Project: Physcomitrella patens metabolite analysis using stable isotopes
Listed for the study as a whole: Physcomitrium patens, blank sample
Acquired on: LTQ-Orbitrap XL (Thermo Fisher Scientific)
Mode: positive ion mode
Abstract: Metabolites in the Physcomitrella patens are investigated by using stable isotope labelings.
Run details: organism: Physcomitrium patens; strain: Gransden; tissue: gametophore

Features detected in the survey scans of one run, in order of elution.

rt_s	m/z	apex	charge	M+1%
13	141.959	3.0e5	-	-
16	158.961	8.8e5	-	-
16	199.988	4.1e5	-	-
18	182.985	6.6e5	-	-
18	195.088	5.1e5	-	-
18	158.003	4.2e5	-	-
26	199.988	4.2e5	-	-
29	141.959	2.6e5	-	-
40	158.961	8.0e5	-	-
40	186.956	5.4e5	-	-
44	195.088	4.8e5	-	-
44	158.003	3.7e5	-	-
55	158.961	7.5e5	-	-
55	182.985	6.2e5	-	-
55	141.959	2.8e5	-	-
60	158.961	7.8e5	-	-
60	199.988	3.6e5	-	-
75	195.088	5.4e5	-	-
75	158.003	3.6e5	-	-
77	158.961	7.0e5	-	-
89	186.956	4.7e5	-	-
102	199.988	2.6e5	-	-
107	158.961	6.0e5	-	-
107	186.956	4.6e5	-	-
114	186.956	4.7e5	-	-
116	195.088	5.4e5	-	-
132	158.003	3.2e5	-	-
152	158.003	3.0e5	-	-
154	158.961	4.3e5	-	-
184	195.088	5.7e5	-	-
184	158.961	3.0e5	-	-
209	141.959	2.5e5	-	-
217	141.959	2.6e5	-	-
224	232.980	5.4e5	-	-
234	182.985	3.5e5	-	-
254	141.959	2.8e5	-	-
281	156.014	6.8e5	1	4
281	149.953	4.1e5	1	3
283	151.035	7.2e6	1	7
283	110.009	3.1e6	1	11
283	265.016	1.3e6	1	24
283	223.989	9.7e5	1	24
283	152.036	8.8e5	1	9
283	128.019	8.6e5	1	4
283	242.000	4.9e5	1	28
283	263.933	4.5e5	1	15
283	182.985	4.2e5	-	-
283	304.960	3.2e5	1	6
283	194.975	2.6e5	1	5
283	169.046	2.6e5	1	6
283	197.041	2.5e5	1	9
284	190.979	6.1e5	1	6
284	168.025	3.1e5	1	4
286	195.088	6.1e5	-	-
295	141.959	4.3e5	1	4
299	195.088	6.0e5	-	-
304	232.980	4.8e5	-	-
307	195.088	5.9e5	-	-
309	147.113	4.1e5	-	-
321	122.924	7.3e6	-	-
321	124.923	1.0e6	-	-
323	274.873	9.0e5	1	3
323	526.758	8.7e5	1	8
323	442.796	6.8e5	1	6
323	358.835	6.4e5	-	-
323	610.719	6.2e5	1	6
323	694.681	5.8e5	1	11
323	778.642	5.5e5	1	20
323	862.604	4.8e5	1	30
323	190.912	4.8e5	-	-
323	189.160	4.7e5	-	-
323	946.565	3.9e5	1	33
323	787.628	2.9e5	1	68
323	829.609	2.8e5	1	76
323	871.590	2.6e5	1	72
324	290.847	9.3e6	1	3
324	206.886	6.3e6	1	2
324	458.770	3.9e6	1	5
324	374.809	2.7e6	1	5
324	710.654	2.1e6	1	18
324	794.616	2.0e6	1	35
324	878.577	1.4e6	1	37
324	837.596	5.6e5	1	75
324	1046.501	5.2e5	1	50
324	753.634	4.7e5	-	-
324	921.557	4.0e5	1	86
324	798.612	3.9e5	1	8
324	966.535	3.6e5	1	17
324	882.574	3.4e5	1	13
324	752.635	3.4e5	-	-
324	630.689	3.3e5	-	-
324	714.650	3.3e5	1	10
324	294.843	2.8e5	-	-
324	745.647	2.6e5	1	60
326	122.924	8.1e6	1	1
326	542.732	5.1e6	1	7
326	626.693	2.4e6	1	6
326	962.539	1.0e6	1	35
326	546.728	5.6e5	-	-
326	754.634	3.8e5	1	40
326	462.766	3.3e5	-	-
326	836.597	3.2e5	-	-
327	251.031	6.1e5	-	-
327	334.992	4.9e5	-	-
327	418.954	4.7e5	-	-
327	586.877	4.6e5	-	-
327	502.915	3.7e5	-	-
329	175.119	1.7e6	-	-
329	176.122	7.3e5	-	-
329	213.075	6.6e5	-	-
329	342.106	3.2e5	1	33
329	214.078	2.7e5	-	-
329	372.236	2.6e5	-	-
331	236.080	8.4e5	-	-
331	198.124	6.7e5	-	-
331	304.150	5.1e5	-	-
331	237.083	3.7e5	-	-
331	199.127	2.6e5	-	-
335	203.103	7.7e5	1	18
335	133.059	2.8e5	-	-
337	106.050	1.7e6	-	-
339	133.060	1.0e7	1	1
339	171.017	3.2e5	-	-
340	265.112	3.2e7	1	13
340	133.060	1.1e7	-	-
340	134.064	2.5e6	1	1
340	122.071	8.8e5	1	6
340	133.561	7.5e5	-	-
340	235.101	6.7e5	-	-
340	144.048	4.6e5	-	-
340	235.180	4.2e5	-	-
340	266.109	3.9e5	1	11
340	134.057	3.3e5	-	-
344	140.011	5.1e5	1	3
344	184.073	4.3e5	1	17
344	196.961	3.5e5	-	-
345	134.045	9.1e5	-	-
345	130.050	3.9e5	-	-
347	135.048	3.7e5	-	-
347	131.053	3.0e5	-	-
347	104.107	3.0e5	-	-
349	147.076	5.2e6	1	1
349	148.080	2.7e6	-	-
349	294.149	4.0e5	-	-
349	293.146	3.9e5	-	-
353	258.110	2.1e6	-	-
353	259.113	1.1e6	1	28
354	120.065	2.3e6	-	-
354	148.060	4.7e5	-	-
356	121.069	8.5e5	-	-
356	130.050	7.4e5	-	-
356	238.049	3.1e5	-	-
359	148.060	9.1e6	1	1
359	149.064	4.9e6	1	1
359	131.053	4.6e5	-	-
360	130.050	8.5e5	-	-
362	262.103	1.6e7	-	-
362	263.107	1.2e7	-	-
362	264.110	5.3e6	-	-
362	524.203	1.9e6	-	-
362	525.206	1.5e6	-	-
362	523.200	1.2e6	-	-
362	526.210	9.2e5	1	44
362	104.071	7.2e5	-	-
362	133.061	6.2e5	-	-
362	266.117	3.6e5	1	23
362	105.074	2.9e5	-	-
370	134.056	4.2e5	-	-
370	235.092	3.1e5	-	-
374	177.062	1.3e7	-	-
374	178.065	4.7e6	1	20
374	353.116	3.6e6	-	-
374	354.120	2.6e6	1	39
374	135.059	4.5e5	1	16
374	530.175	3.8e5	-	-
374	304.162	2.9e5	-	-
376	215.018	3.9e5	-	-
376	529.171	3.2e5	-	-
376	706.229	2.4e5	1	72
382	191.103	9.3e5	-	-
382	192.106	5.7e5	-	-
384	683.238	5.2e5	-	-
384	682.235	4.7e5	-	-
384	684.241	3.8e5	-	-
386	523.206	3.3e6	-	-
386	524.210	2.9e6	-	-
386	522.203	2.1e6	-	-
386	525.213	1.9e6	1	53
386	1029.383	6.6e5	1	91
386	1028.380	5.8e5	-	-
386	506.180	4.7e5	-	-
386	507.183	4.0e5	-	-
386	1027.376	3.2e5	-	-
386	528.223	2.8e5	-	-
386	505.177	2.7e5	-	-
388	326.116	1.9e6	-	-
388	327.120	1.2e6	-	-
388	328.123	5.5e5	-	-
388	866.326	5.1e5	-	-
388	867.330	4.8e5	1	84
388	783.299	3.7e5	-	-
388	865.323	3.3e5	-	-
388	329.126	3.0e5	-	-
390	276.119	6.0e6	-	-
390	277.122	4.8e6	-	-
390	278.126	2.1e6	1	32
390	620.242	8.2e5	1	65
390	160.055	5.7e5	1	19
390	116.045	2.7e5	-	-
390	116.071	2.6e5	-	-
392	619.239	8.4e5	-	-
392	286.092	8.3e5	-	-
392	287.096	5.2e5	-	-
392	618.236	4.7e5	-	-
392	340.118	3.8e5	-	-
392	339.115	3.7e5	-	-
393	361.153	4.7e6	-	-
393	360.150	4.5e6	-	-
393	362.157	2.5e6	-	-
393	325.113	1.7e6	-	-
393	344.127	1.1e6	-	-
393	343.124	1.1e6	-	-
393	363.160	1.0e6	-	-
393	703.270	9.7e5	-	-
393	345.130	6.0e5	-	-
393	389.185	5.9e5	-	-
393	388.181	5.3e5	-	-
393	364.164	4.3e5	-	-
393	390.188	3.2e5	1	43
393	346.134	2.9e5	-	-
393	524.191	2.9e5	-	-
395	196.064	7.4e6	1	12
395	704.273	1.1e6	1	71
395	1047.394	6.1e5	1	82
395	1046.390	5.4e5	-	-
395	687.247	5.4e5	-	-
395	702.267	4.8e5	-	-
395	686.244	4.8e5	-	-
395	163.060	4.6e5	-	-
395	688.250	4.1e5	1	65
395	1045.387	3.7e5	-	-
395	145.050	3.3e5	-	-
395	525.194	2.8e5	1	55
395	164.063	2.7e5	-	-
395	365.167	2.5e5	-	-
397	213.090	1.4e6	1	10
397	354.108	4.5e5	-	-
399	196.064	1.4e7	1	7
399	391.120	1.0e7	1	11
399	241.122	3.4e6	1	8
399	586.177	1.0e6	-	-
399	376.127	4.9e5	-	-
400	556.210	2.0e6	1	58
400	555.207	1.8e6	-	-
400	899.330	7.8e5	1	81
400	898.327	7.5e5	-	-
400	538.180	3.6e5	-	-
400	196.067	3.6e5	-	-
400	539.184	3.5e5	-	-
400	897.324	3.0e5	-	-
400	377.131	2.9e5	1	33
404	687.266	3.4e5	1	62
404	669.236	2.5e5	-	-
406	392.149	4.2e5	-	-
406	391.146	4.1e5	-	-
406	867.330	3.5e5	1	73
406	866.326	3.4e5	-	-
406	865.323	2.5e5	-	-
408	523.206	1.5e6	-	-
408	524.210	1.3e6	-	-
408	522.203	1.0e6	-	-
408	525.213	7.5e5	1	47
408	393.153	2.7e5	-	-
410	506.180	2.8e5	-	-
415	848.316	3.7e5	-	-
415	849.319	3.7e5	1	78
415	847.312	2.9e5	-	-
415	232.980	2.5e5	-	-
417	685.259	4.7e5	-	-
417	686.263	4.6e5	-	-
417	684.256	2.6e5	-	-
419	296.134	2.6e5	-	-
422	230.096	8.5e5	-	-
422	206.102	3.8e5	-	-
422	231.099	3.4e5	-	-
423	256.082	4.2e6	-	-
423	257.085	2.8e6	-	-
423	258.088	1.1e6	-	-
423	697.214	1.1e6	1	69
423	278.106	7.7e5	-	-
423	124.039	4.1e5	-	-
423	259.092	3.9e5	-	-
423	140.082	3.1e5	-	-
423	137.081	2.8e5	-	-
423	330.140	2.7e5	-	-
423	249.108	2.5e5	-	-
425	357.122	3.7e6	-	-
425	356.119	3.7e6	-	-
425	358.125	2.2e6	-	-
425	178.043	2.0e6	1	3
425	339.092	1.8e6	-	-
425	340.096	1.8e6	-	-
425	696.211	1.3e6	-	-
425	695.207	1.2e6	-	-
425	341.099	1.0e6	-	-
425	277.103	1.0e6	-	-
425	359.129	9.4e5	-	-
425	406.165	8.9e5	-	-
425	405.162	8.5e5	-	-
425	694.204	5.5e5	-	-
425	407.168	5.2e5	1	39
425	342.102	4.9e5	-	-
425	360.132	4.0e5	-	-
425	518.172	3.4e5	-	-
425	501.145	3.2e5	-	-
425	279.110	3.2e5	-	-
425	141.018	2.7e5	-	-
431	321.962	3.3e5	-	-
431	322.967	3.1e5	-	-
431	229.975	2.6e5	-	-
433	119.090	6.9e5	-	-
433	195.088	6.6e5	-	-
437	118.086	1.4e6	-	-
539	141.959	2.5e5	-	-
551	195.088	6.5e5	-	-
561	141.959	2.5e5	-	-
569	141.959	2.5e5	-	-
600	195.088	6.7e5	-	-
600	141.959	2.7e5	-	-
612	357.122	2.2e6	-	-
612	356.119	2.2e6	-	-
612	358.125	1.3e6	-	-
612	339.092	6.9e5	-	-
612	340.096	6.8e5	-	-
612	359.129	5.5e5	-	-
612	341.099	4.0e5	-	-
612	518.172	2.6e5	-	-
614	238.074	6.9e5	1	26
703	195.088	6.4e5	-	-
731	195.088	6.4e5	-	-
746	221.092	3.3e5	-	-
748	284.134	8.1e5	-	-
748	285.137	5.8e5	-	-
748	312.165	3.4e5	-	-
748	286.141	2.6e5	-	-
758	132.102	1.4e6	-	-
758	182.081	2.5e5	-	-
760	133.105	5.8e5	-	-
767	182.081	7.9e5	-	-
767	183.085	4.1e5	-	-
781	132.102	7.3e5	1	17
783	195.088	6.0e5	-	-
783	182.985	2.6e5	1	6
786	132.102	1.4e6	-	-
786	133.105	6.5e5	-	-
795	383.145	4.2e5	-	-
795	384.148	3.5e5	-	-
808	284.134	2.6e5	-	-
812	232.980	4.7e5	-	-
815	195.088	6.1e5	-	-
817	182.985	2.6e5	-	-
820	288.192	5.1e5	-	-
820	221.092	4.0e5	-	-
820	289.195	2.9e5	-	-
824	348.129	3.7e5	-	-
832	314.145	2.8e5	-	-
834	302.069	2.6e5	-	-
842	195.088	6.3e5	-	-
845	377.282	5.7e5	-	-
845	189.145	5.7e5	2	26
845	378.286	3.1e5	-	-
853	298.150	2.3e6	-	-
853	299.153	1.3e6	1	33
853	326.181	6.2e5	-	-
853	281.123	4.4e5	-	-
853	327.184	3.6e5	1	31
855	375.275	1.2e6	-	-
855	188.141	1.1e6	-	-
855	188.643	9.2e5	-	-
855	376.279	9.1e5	-	-
855	189.646	3.2e5	-	-
861	179.165	4.9e5	-	-
864	179.666	7.3e5	-	-
864	180.168	4.9e5	-	-
866	357.322	7.6e5	-	-
866	358.326	7.3e5	-	-
866	359.329	4.7e5	-	-
866	328.160	3.0e5	-	-
866	360.332	2.7e5	-	-
868	163.152	5.3e5	-	-
868	180.670	3.7e5	1	20
870	247.129	1.4e6	-	-
870	179.165	1.2e6	-	-
870	179.666	1.2e6	-	-
870	248.132	1.0e6	-	-
870	180.168	7.2e5	-	-
870	249.136	4.5e5	-	-
871	180.670	4.0e5	1	18
874	298.150	8.7e5	-	-
874	299.153	5.0e5	1	33
